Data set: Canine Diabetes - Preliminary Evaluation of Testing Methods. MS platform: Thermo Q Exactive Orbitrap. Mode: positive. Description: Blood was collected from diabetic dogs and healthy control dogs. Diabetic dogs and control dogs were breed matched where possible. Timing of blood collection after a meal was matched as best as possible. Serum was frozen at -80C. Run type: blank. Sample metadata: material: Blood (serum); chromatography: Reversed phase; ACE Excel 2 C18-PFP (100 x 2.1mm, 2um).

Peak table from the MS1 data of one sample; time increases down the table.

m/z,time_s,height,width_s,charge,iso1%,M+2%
385.2911,883,2.0e5,3,1,30,-
363.3090,883,1.4e5,3,1,26,-
84.0575,883,1.2e5,8,-,-,-
380.3360,883,4.5e5,2,1,24,-
70.9910,883,1.9e5,3,-,-,-
111.9859,884,9.7e4,4,-,-,-
92.5031,885,3.1e5,18,-,-,-
84.0574,885,1.2e5,2,-,-,-
444.3367,885,1.1e5,4,-,-,-
111.1420,886,9.7e4,3,-,-,-
89.0080,886,4.9e5,2,-,-,-
443.3331,886,3.6e5,6,-,-,-
85.0759,886,3.3e5,2,-,-,-
91.0081,886,3.0e5,1,-,-,-
421.3509,886,1.7e5,4,-,-,-
110.9888,886,2.5e5,4,-,-,-
92.0062,886,1.1e5,4,-,-,-
256.2990,887,3.3e5,9,-,-,-
113.0704,887,1.0e5,1,-,-,-
91.0082,887,3.2e5,1,-,-,-
796.6260,887,1.3e5,15,-,-,-
341.2652,888,3.0e5,3,1,26,-
336.3096,888,5.8e5,3,1,22,-
91.0083,888,2.9e5,2,-,-,-
89.0080,888,4.5e5,2,-,-,-
319.2832,888,2.8e5,2,1,23,-
84.0574,888,1.2e5,2,-,-,-
297.0816,888,9.2e4,2,-,-,-
445.1188,888,5.4e5,2,1,39,24
463.1293,888,4.8e5,3,1,45,28
480.1560,888,4.4e5,2,1,41,31
223.0624,888,1.4e5,3,-,-,-
90.5258,889,4.8e5,25,-,-,-
485.1113,889,2.3e5,3,1,47,28
190.0708,889,1.5e5,2,-,-,-
74.0600,889,4.0e5,14,-,-,-
81.5203,889,3.7e5,2,-,-,-
286.3095,889,3.3e5,4,1,26,-
400.3105,889,1.3e5,6,-,-,-
113.0704,889,9.5e4,2,-,-,-
92.0062,890,9.7e4,5,-,-,-
89.5065,890,7.0e5,3,-,-,-
89.0080,890,4.4e5,1,-,-,-
377.3247,890,3.5e5,7,1,28,-
399.3067,890,4.8e5,7,-,-,-
70.9910,890,1.9e5,8,-,-,-
89.0080,891,4.5e5,1,-,-,-
91.0083,891,3.1e5,3,-,-,-
434.7616,891,1.4e5,57,1,25,-
434.2625,892,1.5e5,47,-,-,-
111.9869,892,9.4e4,4,-,-,-
110.9896,893,2.5e5,6,-,-,-
89.5065,893,7.0e5,1,-,-,-
92.0062,893,9.4e4,1,-,-,-
92.0063,894,1.1e5,1,-,-,-
112.0484,894,1.1e5,45,-,-,-
85.0760,894,5.4e5,1,-,-,-
91.0083,894,2.7e5,2,-,-,-
275.2570,894,2.1e5,2,-,-,-
71.0852,894,1.0e5,1,-,-,-
84.0575,895,1.5e5,4,-,-,-
297.2402,895,1.1e5,3,-,-,-
151.0964,895,1.2e5,7,-,-,-
111.9868,895,1.0e5,2,-,-,-
89.0080,895,4.6e5,2,-,-,-
91.0081,895,2.8e5,1,-,-,-
71.0851,895,2.4e5,1,-,-,-
355.2805,895,4.0e5,7,1,25,-
333.2983,895,3.7e5,6,1,25,-
85.1004,895,1.1e5,2,-,-,-
152.0466,895,9.3e4,2,-,-,-
304.2979,896,2.9e5,3,-,-,-
574.5752,896,1.9e5,3,-,-,-
85.1007,896,1.3e5,3,-,-,-
89.5065,896,6.2e5,4,-,-,-
81.5204,896,3.6e5,2,-,-,-
71.0852,896,3.5e5,1,-,-,-
70.9909,896,1.4e5,2,-,-,-
89.0080,896,4.8e5,1,-,-,-
121.0230,896,4.1e5,11,-,-,-
245.2942,896,2.2e5,4,-,-,-
160.9826,896,1.8e5,3,-,-,-
108.0225,896,1.0e5,1,-,-,-
74.0600,896,4.2e5,20,-,-,-
84.0574,896,2.1e5,3,-,-,-
241.8893,896,1.7e5,3,-,-,-
299.2561,897,1.8e5,2,-,-,-
78.9987,897,1.0e5,1,-,-,-
91.0082,897,2.9e5,2,-,-,-
108.5175,897,2.8e5,15,-,-,-
822.6332,897,9.7e4,2,-,-,-
92.0060,897,1.2e5,2,-,-,-
112.0496,897,1.1e5,3,-,-,-
99.0134,897,1.0e5,2,-,-,-
243.3883,897,1.4e5,2,-,-,-
120.5270,898,1.2e5,3,-,-,-
83.0804,898,1.4e5,3,-,-,-
97.0760,898,3.3e5,284,-,-,-
84.0574,898,2.1e5,2,-,-,-
89.0080,898,4.6e5,2,-,-,-
81.5203,898,3.2e5,3,-,-,-
111.0507,898,2.5e5,9,-,-,-
110.0231,898,3.1e5,108,-,-,-
97.5143,898,1.6e5,1,-,-,-
91.0081,899,3.0e5,2,-,-,-
92.5030,899,2.4e5,4,-,-,-
109.5155,899,1.0e5,4,-,-,-
242.1853,899,5.2e5,3,-,-,-
110.9887,899,2.6e5,5,-,-,-
83.0402,899,1.3e5,4,-,-,-
89.5065,899,6.1e5,1,-,-,-
438.3775,899,2.3e5,5,1,25,-
113.0705,899,1.9e5,1,-,-,-
242.6766,899,1.3e5,2,-,-,-
152.0466,899,9.1e4,2,-,-,-
81.0447,900,1.6e5,60,-,-,-
103.9550,900,1.2e5,35,-,-,-
95.0603,900,1.2e5,1,-,-,-
434.2613,900,1.3e5,7,-,-,-
443.3335,900,9.1e4,3,-,-,-
92.0060,900,1.0e5,4,-,-,-
420.7655,900,1.0e5,4,-,-,-
255.2304,900,9.6e4,1,-,-,-
91.0083,901,2.9e5,3,-,-,-
81.5203,901,2.9e5,1,-,-,-
92.5031,901,3.0e5,6,-,-,-
85.0759,901,2.6e5,1,-,-,-
113.0705,901,9.4e4,2,-,-,-
199.1686,902,3.7e5,3,1,12,-
111.1165,902,2.0e5,3,-,-,-
70.9909,902,1.7e5,5,-,-,-
111.9870,902,1.0e5,5,-,-,-
91.0083,902,2.8e5,1,-,-,-
403.2316,902,1.4e5,2,1,30,-
289.2728,902,1.3e5,5,-,-,-
89.0080,903,4.7e5,7,-,-,-
111.1421,903,1.2e5,4,-,-,-
85.0759,903,6.6e5,1,-,-,-
89.5065,903,6.1e5,2,-,-,-
81.5203,903,3.3e5,4,-,-,-
796.6148,903,1.0e5,2,-,-,-
113.0705,903,2.2e5,1,-,-,-
81.0447,903,2.2e5,16,-,-,-
70.9909,904,1.4e5,2,-,-,-
102.0659,904,1.1e5,14,-,-,-
110.9903,904,2.5e5,5,-,-,-
130.5331,904,1.2e5,2,-,-,-
377.3248,904,9.8e4,6,-,-,-
299.2569,904,1.3e5,3,-,-,-
112.0497,905,9.9e4,6,-,-,-
78.9987,905,9.1e4,3,-,-,-
89.5065,905,5.7e5,1,-,-,-
92.0062,905,1.5e5,3,-,-,-
119.0133,905,1.1e5,4,-,-,-
399.3068,905,1.6e5,6,1,14,-
113.0703,905,9.9e4,1,-,-,-
110.9892,906,2.6e5,3,-,-,-
111.9864,906,1.0e5,3,-,-,-
108.0226,906,1.0e5,12,-,-,-
92.5031,906,2.4e5,1,-,-,-
70.9909,906,1.6e5,2,-,-,-
84.0575,906,1.3e5,2,-,-,-
349.1995,906,2.1e5,2,-,-,-
149.0228,907,1.1e5,4,-,-,-
371.1815,907,1.5e5,2,-,-,-
366.2262,907,1.1e5,2,1,33,-
123.0486,907,9.3e4,7,-,-,-
89.0080,907,5.0e5,7,-,-,-
112.0492,907,1.0e5,7,-,-,-
92.0062,907,9.7e4,3,-,-,-
103.0863,907,2.7e5,1,-,-,-
84.0575,907,1.3e5,4,-,-,-
112.0865,907,9.8e4,1,-,-,-
87.0916,907,9.5e4,3,-,-,-
91.0083,907,3.2e5,5,-,-,-
113.0705,907,2.7e5,1,-,-,-
111.0509,907,2.6e5,6,-,-,-
126.1024,907,1.1e5,1,-,-,-
140.0815,907,9.7e4,2,-,-,-
81.5203,908,3.2e5,3,-,-,-
300.2887,908,2.4e5,3,1,22,-
91.0083,909,3.6e5,4,-,-,-
110.9875,909,1.9e5,4,-,-,-
420.7650,909,1.0e5,4,2,45,-
70.9909,909,1.7e5,4,-,-,-
434.2618,909,1.3e5,3,-,-,-
89.5065,910,6.3e5,5,-,-,-
85.0759,910,5.8e5,1,-,-,-
81.5203,910,2.7e5,2,-,-,-
822.6420,910,9.1e4,2,-,-,-
92.5031,910,2.8e5,8,-,-,-
89.5065,911,5.7e5,4,-,-,-
351.3287,911,9.8e4,4,-,-,-
85.0759,911,6.8e5,3,-,-,-
81.5203,911,2.5e5,4,-,-,-
438.2836,911,1.8e5,2,1,35,-
70.9909,911,1.7e5,1,-,-,-
125.0959,911,3.5e5,2,-,-,-
279.1583,911,1.6e5,4,-,-,-
143.1062,911,9.7e4,3,-,-,-
